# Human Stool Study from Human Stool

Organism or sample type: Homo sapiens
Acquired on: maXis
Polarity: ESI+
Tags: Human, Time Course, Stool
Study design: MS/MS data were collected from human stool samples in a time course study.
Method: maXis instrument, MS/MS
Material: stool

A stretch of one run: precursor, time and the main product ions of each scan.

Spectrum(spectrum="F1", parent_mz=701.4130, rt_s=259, mz=[168.1066, 215.1416, 227.0771, 227.1529, 229.1569, 240.1019, 250.1681, 305.1902, 338.1971, 357.1906, 456.2925, 477.8004, 698.3851, 701.4108], relInt=[0.017, 0.018, 0.023, 0.018, 0.040, 0.017, 0.019, 0.019, 0.025, 0.017, 0.021, 0.016, 0.024, 1.000])

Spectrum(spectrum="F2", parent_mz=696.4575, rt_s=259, mz=[131.0744, 133.0903, 134.0904, 177.1168, 180.1046, 200.1427, 213.1337, 221.1451, 229.1643, 250.1595, 362.1583, 476.2547, 679.4293, 680.4352], relInt=[0.211, 1.000, 0.300, 0.795, 0.290, 0.264, 0.235, 0.228, 0.295, 0.198, 0.234, 0.194, 0.268, 0.192])

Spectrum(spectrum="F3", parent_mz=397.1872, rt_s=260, mz=[117.0732, 118.0685, 130.0686, 131.0760, 144.0840, 146.0993, 164.0745, 190.0909, 191.0942, 351.1799, 352.1826, 353.1849, 397.1853], relInt=[0.047, 0.193, 0.046, 0.045, 0.056, 0.045, 0.142, 0.769, 0.093, 1.000, 0.212, 0.031, 0.086])

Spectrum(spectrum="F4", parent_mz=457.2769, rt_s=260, mz=[95.0522, 111.0469, 113.0630, 133.0882, 137.0631, 153.0569, 155.0733, 177.1141, 195.1295, 199.1003, 229.1588, 230.1648, 243.1268, 287.1526], relInt=[0.204, 0.789, 0.353, 1.000, 0.364, 0.234, 0.702, 0.204, 0.211, 0.671, 0.622, 0.237, 0.331, 0.226])

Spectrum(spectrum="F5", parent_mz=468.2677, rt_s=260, mz=[111.0475, 120.0843, 133.0871, 137.0650, 155.0750, 156.0730, 217.1103, 254.1057, 261.1346, 305.1620, 349.1873, 393.2179, 437.2410, 459.2319], relInt=[0.636, 0.469, 0.677, 0.486, 1.000, 0.405, 0.779, 0.410, 0.866, 0.644, 0.993, 0.846, 0.605, 0.438])

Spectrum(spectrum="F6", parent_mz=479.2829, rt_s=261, mz=[133.0881, 137.0648, 173.0806, 199.0964, 217.1066, 233.0749, 251.0900, 261.1343, 349.1969, 393.2192, 454.7374, 476.2523, 476.7528, 477.2513], relInt=[0.305, 0.139, 0.134, 0.151, 0.189, 0.324, 0.136, 0.132, 0.173, 0.153, 0.186, 1.000, 0.902, 0.334])

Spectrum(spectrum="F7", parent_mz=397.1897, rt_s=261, mz=[117.0733, 118.0691, 130.0683, 131.0756, 144.0844, 146.0999, 162.0949, 164.0746, 190.0922, 191.0944, 351.1818, 352.1831, 353.1855, 397.1860], relInt=[0.070, 0.216, 0.044, 0.060, 0.081, 0.060, 0.045, 0.207, 0.978, 0.112, 1.000, 0.204, 0.032, 0.058])

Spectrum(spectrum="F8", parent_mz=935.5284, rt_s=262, mz=[111.0497, 133.0894, 155.0740, 175.0984, 177.1149, 178.1179, 243.1300, 263.1396, 287.1554, 288.1606, 351.1721, 397.1858, 933.4999, 935.5294], relInt=[0.008, 0.025, 0.012, 0.008, 0.015, 0.008, 0.009, 0.008, 0.021, 0.009, 0.007, 0.015, 0.010, 1.000])

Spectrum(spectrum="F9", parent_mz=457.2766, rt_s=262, mz=[111.0479, 133.0901, 137.0622, 155.0732, 175.1039, 177.1184, 187.1477, 195.1283, 199.1003, 199.1850, 215.1455, 229.1602, 239.1523, 243.1298], relInt=[0.690, 1.000, 0.295, 0.513, 0.386, 0.483, 0.320, 0.343, 0.607, 0.302, 0.365, 0.453, 0.341, 0.307])

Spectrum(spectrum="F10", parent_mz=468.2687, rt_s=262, mz=[111.0467, 133.0873, 155.0770, 173.0792, 180.1051, 199.1002, 217.1085, 261.0414, 261.1353, 305.1682, 349.1895, 391.1969, 415.2013, 437.2522], relInt=[0.453, 0.778, 0.810, 0.400, 0.677, 0.289, 0.515, 0.289, 1.000, 0.447, 0.592, 0.291, 0.319, 0.472])

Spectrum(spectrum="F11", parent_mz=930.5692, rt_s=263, mz=[111.0454, 133.0901, 137.0616, 155.0736, 177.1156, 199.0997, 243.1272, 283.1838, 287.1557, 331.1802, 375.2136, 913.5499, 914.5366, 930.5680], relInt=[0.178, 0.779, 0.240, 0.195, 1.000, 0.276, 0.399, 0.173, 0.631, 0.366, 0.250, 0.411, 0.168, 0.253])

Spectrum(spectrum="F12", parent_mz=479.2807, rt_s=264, mz=[99.0470, 111.0457, 120.0823, 132.0856, 133.0906, 137.0622, 155.0742, 173.1310, 180.1058, 199.1020, 201.1285, 287.1569, 476.2514, 476.7500], relInt=[0.341, 0.769, 0.449, 0.354, 1.000, 0.637, 0.583, 0.411, 0.606, 0.645, 0.344, 0.398, 0.866, 0.436])

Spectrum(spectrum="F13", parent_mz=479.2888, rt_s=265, mz=[99.0471, 111.0481, 120.0830, 133.0880, 153.0560, 155.0730, 173.1308, 177.1147, 180.1063, 195.1268, 199.1001, 287.1540, 476.2458, 476.7552], relInt=[0.245, 0.672, 0.295, 1.000, 0.224, 0.605, 0.271, 0.245, 0.302, 0.203, 0.367, 0.191, 0.295, 0.208])

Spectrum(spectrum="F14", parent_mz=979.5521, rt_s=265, mz=[133.0890, 137.0620, 155.0715, 177.1176, 178.1220, 199.1105, 243.1263, 287.1514, 331.1825, 332.1805, 375.2085, 419.2393, 958.5690, 979.5521], relInt=[0.017, 0.012, 0.007, 0.014, 0.007, 0.008, 0.008, 0.011, 0.007, 0.008, 0.007, 0.009, 0.009, 1.000])

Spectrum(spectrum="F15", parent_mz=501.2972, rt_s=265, mz=[111.0458, 133.0882, 137.0622, 177.1164, 180.1072, 189.0468, 199.1008, 233.0740, 277.1027, 393.2146, 498.2642, 498.7635, 499.2626, 499.7705], relInt=[0.203, 0.290, 0.202, 0.160, 0.154, 0.167, 0.168, 0.183, 0.172, 0.183, 0.961, 1.000, 0.329, 0.230])

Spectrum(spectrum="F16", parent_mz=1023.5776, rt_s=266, mz=[173.0760, 177.1209, 180.1048, 199.1030, 243.1199, 271.1000, 331.1775, 332.1792, 349.1351, 355.1314, 428.1867, 465.2597, 1020.6042, 1023.5768], relInt=[0.017, 0.030, 0.022, 0.019, 0.022, 0.018, 0.017, 0.021, 0.017, 0.018, 0.018, 0.019, 0.017, 1.000])

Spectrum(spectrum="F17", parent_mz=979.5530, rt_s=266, mz=[111.0458, 133.0898, 173.0961, 177.1128, 221.1427, 243.1276, 244.1296, 287.1574, 331.1844, 332.1893, 419.2248, 959.5589, 975.5942, 979.5541], relInt=[0.008, 0.014, 0.007, 0.008, 0.010, 0.010, 0.009, 0.019, 0.008, 0.012, 0.008, 0.009, 0.008, 1.000])

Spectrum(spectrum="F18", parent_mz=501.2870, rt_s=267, mz=[111.0464, 133.0884, 180.1028, 217.1105, 261.1333, 305.1611, 349.1906, 393.2166, 476.2559, 476.7501, 498.2650, 498.7620, 499.2677, 499.7624], relInt=[0.174, 0.343, 0.181, 0.249, 0.159, 0.214, 0.270, 0.211, 0.209, 0.175, 1.000, 0.896, 0.259, 0.155])

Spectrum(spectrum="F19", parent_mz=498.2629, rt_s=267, mz=[133.0890, 199.0992, 207.0604, 233.0760, 261.1370, 277.1049, 305.1657, 349.1887, 393.2152, 437.2434, 476.2533, 476.7535, 477.2486, 498.2644], relInt=[0.115, 0.123, 0.074, 0.100, 0.130, 0.095, 0.139, 0.092, 0.127, 0.073, 0.184, 0.086, 0.076, 1.000])

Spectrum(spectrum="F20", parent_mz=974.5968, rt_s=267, mz=[133.0880, 155.0721, 175.0983, 177.1160, 199.1017, 201.1183, 221.1407, 243.1275, 287.1525, 331.1823, 375.2134, 957.5633, 958.5660, 974.6012], relInt=[1.000, 0.318, 0.318, 0.902, 0.323, 0.208, 0.202, 0.853, 0.490, 0.805, 0.338, 0.408, 0.228, 0.285])

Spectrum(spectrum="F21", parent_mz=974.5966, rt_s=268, mz=[131.0719, 133.0871, 137.0637, 175.1009, 177.1163, 181.0880, 195.1267, 219.1270, 243.1282, 287.1550, 331.1807, 375.2083, 957.5724, 974.5958], relInt=[0.129, 1.000, 0.151, 0.134, 0.448, 0.140, 0.149, 0.125, 0.447, 0.434, 0.341, 0.163, 0.192, 0.150])

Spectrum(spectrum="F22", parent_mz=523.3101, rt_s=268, mz=[120.0856, 133.0889, 137.0627, 177.1146, 180.1057, 195.1251, 217.1066, 283.1808, 287.1563, 331.1802, 498.2595, 520.2769, 520.7766, 521.2798], relInt=[0.243, 1.000, 0.248, 0.470, 0.295, 0.319, 0.195, 0.269, 0.297, 0.196, 0.200, 0.948, 0.823, 0.346])

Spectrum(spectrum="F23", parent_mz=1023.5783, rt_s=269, mz=[133.0901, 137.0628, 166.0863, 177.1183, 199.0995, 215.1038, 230.1129, 261.1469, 287.1572, 375.2273, 538.2980, 1019.6168, 1021.4920, 1023.5818], relInt=[0.031, 0.011, 0.014, 0.011, 0.015, 0.011, 0.011, 0.011, 0.016, 0.013, 0.011, 0.012, 0.011, 1.000])

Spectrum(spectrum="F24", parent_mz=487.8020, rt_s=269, mz=[133.0882, 159.0942, 180.1058, 195.1261, 215.1431, 217.1001, 231.1571, 243.1381, 245.1882, 259.1533, 263.1443, 317.1645, 349.1915, 361.1790], relInt=[0.765, 0.382, 0.517, 0.408, 1.000, 0.336, 0.457, 0.569, 0.479, 0.642, 0.543, 0.327, 0.336, 0.478])

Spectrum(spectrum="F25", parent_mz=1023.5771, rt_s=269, mz=[133.0886, 199.0984, 207.0752, 221.1420, 243.1273, 287.1555, 331.1839, 332.1834, 375.2050, 376.1998, 526.3140, 1002.5811, 1021.6260, 1023.5765], relInt=[0.028, 0.010, 0.009, 0.011, 0.015, 0.013, 0.023, 0.010, 0.009, 0.010, 0.009, 0.009, 0.009, 1.000])

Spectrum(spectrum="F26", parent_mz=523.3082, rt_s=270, mz=[99.0445, 111.0473, 133.0883, 137.0616, 155.0732, 177.1140, 180.1067, 261.1341, 305.1628, 349.1883, 520.2756, 520.7773, 521.2794, 521.7776], relInt=[0.140, 0.151, 0.363, 0.145, 0.221, 0.190, 0.219, 0.208, 0.163, 0.139, 0.954, 1.000, 0.418, 0.206])

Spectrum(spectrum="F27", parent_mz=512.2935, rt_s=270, mz=[133.0885, 173.0805, 177.1148, 180.1047, 199.1008, 217.1097, 229.1586, 261.1356, 302.1564, 305.1633, 349.1921, 393.2160, 459.2240, 481.2726], relInt=[0.591, 0.347, 0.377, 0.653, 0.507, 0.746, 1.000, 0.571, 0.551, 0.709, 0.820, 0.481, 0.389, 0.375])

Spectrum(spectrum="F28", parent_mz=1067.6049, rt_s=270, mz=[99.0447, 132.0783, 133.0879, 139.0417, 155.0794, 181.0526, 182.0850, 245.1166, 327.1496, 332.1864, 375.2313, 1046.6317, 1065.6021, 1067.6060], relInt=[0.025, 0.025, 0.036, 0.025, 0.033, 0.040, 0.035, 0.025, 0.025, 0.031, 0.024, 0.025, 0.028, 1.000])

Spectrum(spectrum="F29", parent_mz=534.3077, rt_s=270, mz=[111.0478, 120.0821, 133.0870, 155.0717, 166.0902, 173.0807, 180.1043, 227.0992, 243.1247, 261.1368, 305.1608, 349.1889, 393.2177, 481.2728], relInt=[0.356, 0.565, 1.000, 0.429, 0.376, 0.354, 0.722, 0.341, 0.475, 0.931, 0.854, 0.619, 0.406, 0.381])

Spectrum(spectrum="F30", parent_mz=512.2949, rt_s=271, mz=[133.0879, 155.0733, 173.0848, 180.1061, 217.1096, 229.1602, 261.1360, 305.1643, 349.1898, 373.1457, 391.2022, 393.2190, 394.2218, 437.2467], relInt=[0.684, 0.457, 0.347, 0.420, 0.756, 0.519, 0.494, 0.593, 1.000, 0.451, 0.306, 0.752, 0.307, 0.580])

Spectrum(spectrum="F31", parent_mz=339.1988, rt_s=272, mz=[136.0791, 137.0820, 164.0742, 165.0777, 182.0849], relInt=[0.491, 0.076, 1.000, 0.094, 0.216])

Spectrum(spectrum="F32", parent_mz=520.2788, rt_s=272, mz=[110.0743, 133.0891, 137.0619, 180.1062, 225.1383, 229.0898, 243.1264, 261.1386, 305.1669, 349.1910, 393.2189, 498.2662, 498.7644, 520.2754], relInt=[0.123, 0.080, 0.096, 0.081, 0.187, 0.111, 0.070, 0.080, 0.139, 0.165, 0.104, 0.098, 0.085, 1.000])

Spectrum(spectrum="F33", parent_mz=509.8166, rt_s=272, mz=[111.0463, 120.0830, 133.0903, 155.0749, 177.1125, 180.1053, 188.0737, 217.1117, 261.1350, 305.1661, 349.1883, 393.2185, 437.2462, 503.2595], relInt=[0.316, 0.349, 1.000, 0.321, 0.383, 0.571, 0.256, 0.503, 0.412, 0.482, 0.463, 0.501, 0.368, 0.276])

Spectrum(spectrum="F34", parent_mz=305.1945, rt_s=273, mz=[108.0838, 110.1009, 120.0838, 121.0912, 124.0790, 138.0948, 162.0945, 166.0894, 167.0953, 168.1039, 180.1057, 181.1087, 245.1695, 246.1768], relInt=[0.158, 0.041, 0.164, 0.095, 0.267, 0.187, 0.109, 0.172, 0.048, 0.040, 1.000, 0.132, 0.179, 0.036])

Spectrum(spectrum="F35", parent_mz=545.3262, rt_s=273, mz=[111.0466, 113.0594, 133.0894, 155.0726, 177.1157, 180.1056, 195.1252, 217.1144, 243.1323, 287.1559, 349.1947, 542.2902, 542.7957, 543.2969], relInt=[0.465, 0.339, 1.000, 0.329, 0.395, 0.479, 0.337, 0.391, 0.468, 0.456, 0.365, 0.967, 0.997, 0.437])

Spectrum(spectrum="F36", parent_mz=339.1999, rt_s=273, mz=[126.0946, 136.0789, 137.0823, 164.0751, 165.0783, 182.0853], relInt=[0.040, 0.410, 0.040, 1.000, 0.116, 0.165])

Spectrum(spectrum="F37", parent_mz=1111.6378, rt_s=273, mz=[111.0447, 126.0544, 133.0878, 134.0920, 168.1043, 178.1111, 181.0573, 221.1359, 285.1437, 288.1579, 331.1874, 375.2041, 587.3132, 1111.6400], relInt=[0.020, 0.019, 0.048, 0.019, 0.019, 0.020, 0.020, 0.020, 0.020, 0.033, 0.032, 0.022, 0.019, 1.000])

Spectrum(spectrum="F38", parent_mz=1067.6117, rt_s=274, mz=[131.0758, 133.0901, 137.0622, 155.0714, 177.1169, 178.1209, 243.1272, 287.1570, 331.1767, 375.2179, 384.2625, 1047.6395, 1063.6432, 1067.6086], relInt=[0.013, 0.034, 0.013, 0.014, 0.013, 0.022, 0.018, 0.015, 0.014, 0.024, 0.014, 0.015, 0.021, 1.000])

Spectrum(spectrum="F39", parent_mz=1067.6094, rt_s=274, mz=[133.0914, 177.1195, 188.0984, 201.1177, 243.1322, 245.1168, 287.1559, 288.1551, 289.1683, 335.1781, 419.2429, 1063.6573, 1064.6646, 1067.6102], relInt=[0.026, 0.020, 0.013, 0.011, 0.025, 0.012, 0.013, 0.013, 0.016, 0.012, 0.018, 0.016, 0.012, 1.000])

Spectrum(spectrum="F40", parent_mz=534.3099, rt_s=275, mz=[111.0459, 133.0893, 155.0725, 177.1146, 180.1044, 217.1087, 243.1317, 261.1365, 287.1559, 305.1652, 349.1920, 393.2236, 437.2449, 521.2736], relInt=[0.255, 1.000, 0.339, 0.316, 0.387, 0.657, 0.233, 0.353, 0.265, 0.546, 0.517, 0.364, 0.284, 0.292])

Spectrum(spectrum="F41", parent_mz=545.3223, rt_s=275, mz=[133.0897, 177.1152, 217.1088, 261.1351, 287.1552, 305.1637, 349.1914, 393.2198, 520.2777, 520.7767, 542.2964, 542.7972, 543.2975, 543.7955], relInt=[0.420, 0.150, 0.184, 0.184, 0.148, 0.178, 0.203, 0.187, 0.145, 0.146, 0.746, 1.000, 0.279, 0.177])

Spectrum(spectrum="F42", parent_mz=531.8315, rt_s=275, mz=[111.0454, 113.0638, 133.0879, 155.0761, 168.1046, 177.1163, 180.1041, 217.1084, 261.1345, 305.1659, 349.1915, 393.2209, 437.2466, 481.2687], relInt=[0.450, 0.414, 0.945, 0.477, 0.424, 0.643, 0.520, 0.417, 0.672, 0.488, 0.413, 1.000, 0.833, 0.469])

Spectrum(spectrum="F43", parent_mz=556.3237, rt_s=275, mz=[120.0839, 133.0882, 136.0788, 155.0743, 166.0831, 180.1093, 201.1185, 201.1355, 261.1387, 305.1658, 349.1939, 393.2184, 437.2481, 481.2647], relInt=[0.635, 1.000, 0.534, 0.456, 0.593, 0.647, 0.531, 0.547, 0.619, 0.813, 0.816, 0.855, 0.544, 0.604])

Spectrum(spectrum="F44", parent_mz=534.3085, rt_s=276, mz=[111.0469, 133.0896, 177.1124, 180.1049, 217.1087, 224.1053, 243.1250, 261.1367, 305.1596, 349.1924, 393.2182, 437.2458, 459.2404, 481.2724], relInt=[0.310, 0.515, 0.328, 0.279, 0.347, 0.284, 0.237, 0.729, 0.456, 0.729, 1.000, 0.538, 0.240, 0.238])

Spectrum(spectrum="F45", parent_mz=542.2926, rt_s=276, mz=[133.0875, 155.0754, 177.1154, 180.1066, 217.1107, 233.0725, 243.1295, 251.0884, 261.1377, 305.1637, 349.1967, 393.2135, 437.2462, 542.2897], relInt=[0.266, 0.137, 0.089, 0.146, 0.130, 0.093, 0.081, 0.098, 0.172, 0.085, 0.117, 0.126, 0.126, 1.000])

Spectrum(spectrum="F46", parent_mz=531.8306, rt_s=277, mz=[133.0891, 155.0764, 180.1047, 181.1036, 199.0995, 217.1045, 239.1557, 261.1354, 305.1645, 349.1923, 391.1436, 393.2179, 437.2447, 530.2907], relInt=[0.813, 0.535, 1.000, 0.428, 0.473, 0.698, 0.381, 0.508, 0.718, 0.827, 0.389, 0.763, 0.907, 0.354])

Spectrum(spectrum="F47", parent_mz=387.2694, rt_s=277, mz=[108.0811, 133.0671, 180.1065, 211.1452, 224.1834, 247.1169, 263.0784, 270.1853, 271.1116, 335.0620, 336.0685, 349.0760, 367.0916, 370.2409], relInt=[0.255, 0.266, 1.000, 0.249, 0.388, 0.222, 0.205, 0.351, 0.228, 0.273, 0.240, 0.280, 0.230, 0.231])

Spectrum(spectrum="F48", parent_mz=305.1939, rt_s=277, mz=[95.0883, 108.0839, 110.0991, 120.0835, 121.0911, 124.0790, 138.0939, 162.0952, 166.0891, 167.0958, 180.1058, 181.1087, 245.1699, 246.1732], relInt=[0.041, 0.148, 0.035, 0.103, 0.097, 0.172, 0.213, 0.108, 0.157, 0.053, 1.000, 0.137, 0.178, 0.041])

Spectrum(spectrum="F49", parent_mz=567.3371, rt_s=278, mz=[133.0894, 151.1022, 155.0736, 177.1148, 180.1077, 217.1089, 349.1955, 393.2193, 437.2434, 542.2974, 542.7925, 564.3038, 564.8061, 565.3087], relInt=[0.512, 0.152, 0.227, 0.171, 0.264, 0.183, 0.230, 0.170, 0.226, 0.164, 0.188, 0.792, 1.000, 0.262])

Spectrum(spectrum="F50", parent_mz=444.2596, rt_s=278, mz=[134.0635, 150.0577, 152.0740, 154.0891, 166.0896, 168.1046, 180.1055, 227.1235, 229.1394, 301.1618, 302.1648, 317.1558, 426.2461, 444.2567], relInt=[0.165, 0.106, 0.258, 0.116, 0.117, 0.182, 0.107, 0.093, 0.115, 1.000, 0.246, 0.152, 0.103, 0.256])

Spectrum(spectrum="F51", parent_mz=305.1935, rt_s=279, mz=[95.0884, 108.0836, 120.0838, 121.0910, 124.0790, 138.0948, 162.0944, 166.0897, 167.0964, 168.1036, 180.1063, 181.1091, 217.1747, 245.1705], relInt=[0.056, 0.191, 0.159, 0.108, 0.224, 0.247, 0.115, 0.170, 0.063, 0.035, 1.000, 0.136, 0.051, 0.214])

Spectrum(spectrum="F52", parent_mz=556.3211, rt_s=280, mz=[111.0471, 133.0878, 155.0730, 168.1028, 177.1152, 180.1049, 217.1063, 239.1547, 261.1351, 305.1639, 349.1906, 393.2198, 437.2480, 481.2776], relInt=[0.585, 0.904, 0.485, 0.357, 0.601, 0.711, 0.588, 0.377, 0.832, 0.645, 0.686, 1.000, 0.969, 0.557])

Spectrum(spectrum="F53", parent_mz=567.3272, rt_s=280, mz=[133.0895, 155.0738, 166.0919, 177.1162, 180.1059, 182.0853, 261.1341, 349.1950, 361.1836, 393.2158, 437.2447, 564.3058, 564.8078, 565.3119], relInt=[0.350, 0.166, 0.168, 0.159, 0.289, 0.159, 0.259, 0.205, 0.158, 0.294, 0.208, 0.441, 1.000, 0.553])

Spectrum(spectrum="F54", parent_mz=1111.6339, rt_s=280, mz=[133.0903, 155.0700, 177.1141, 180.1082, 182.0831, 195.1220, 221.1390, 266.1789, 287.1584, 305.1886, 530.2717, 1107.6356, 1107.6962, 1111.6333], relInt=[0.047, 0.020, 0.031, 0.034, 0.026, 0.018, 0.022, 0.016, 0.020, 0.042, 0.016, 0.016, 0.022, 1.000])

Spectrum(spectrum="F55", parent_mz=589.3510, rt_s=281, mz=[99.0462, 111.0459, 133.0885, 155.0728, 177.1150, 180.1052, 199.0980, 243.1259, 263.1411, 349.1909, 393.2133, 586.3118, 586.8127, 587.3118], relInt=[0.135, 0.157, 1.000, 0.276, 0.301, 0.253, 0.134, 0.175, 0.145, 0.269, 0.188, 0.304, 0.505, 0.138])

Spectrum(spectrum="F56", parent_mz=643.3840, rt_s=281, mz=[138.0935, 164.0732, 166.0888, 167.0938, 168.1041, 180.1049, 181.1088, 182.0830, 245.1692, 246.1725, 305.1915, 306.1931, 485.1477], relInt=[0.097, 0.047, 0.301, 0.040, 0.132, 0.709, 0.089, 0.033, 0.202, 0.059, 1.000, 0.192, 0.048])

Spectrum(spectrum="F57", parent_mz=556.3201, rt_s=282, mz=[120.0845, 133.0877, 147.0503, 180.1065, 217.1086, 250.1169, 261.1331, 283.1867, 305.1665, 349.1886, 393.2231, 437.2517, 481.2685, 554.2250], relInt=[0.320, 1.000, 0.408, 0.743, 0.423, 0.349, 0.642, 0.326, 0.433, 0.372, 0.571, 0.923, 0.552, 0.364])

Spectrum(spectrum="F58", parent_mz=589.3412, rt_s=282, mz=[133.0885, 175.1003, 177.1136, 180.1045, 217.1140, 305.1620, 349.1886, 393.2140, 437.2432, 564.3082, 586.3185, 586.8179, 587.3179, 587.8279], relInt=[0.776, 0.246, 0.474, 0.348, 0.283, 0.330, 0.272, 0.390, 0.459, 0.264, 0.961, 1.000, 0.575, 0.438])

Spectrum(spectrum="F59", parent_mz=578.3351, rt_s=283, mz=[133.0881, 155.0729, 168.1029, 177.1155, 180.1045, 181.1096, 217.1104, 261.1376, 305.1703, 305.1834, 349.1875, 393.2184, 437.2431, 481.2673], relInt=[1.000, 0.582, 0.466, 0.624, 0.847, 0.473, 0.708, 0.656, 0.956, 0.849, 0.590, 0.876, 0.588, 0.448])

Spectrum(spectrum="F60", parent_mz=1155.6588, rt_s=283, mz=[133.0878, 155.0751, 177.1174, 180.1057, 181.0524, 182.0831, 222.1423, 228.1569, 283.1773, 305.1922, 372.2389, 1134.6672, 1152.7233, 1155.6570], relInt=[0.052, 0.027, 0.033, 0.021, 0.025, 0.032, 0.023, 0.021, 0.022, 0.027, 0.024, 0.024, 0.032, 1.000])
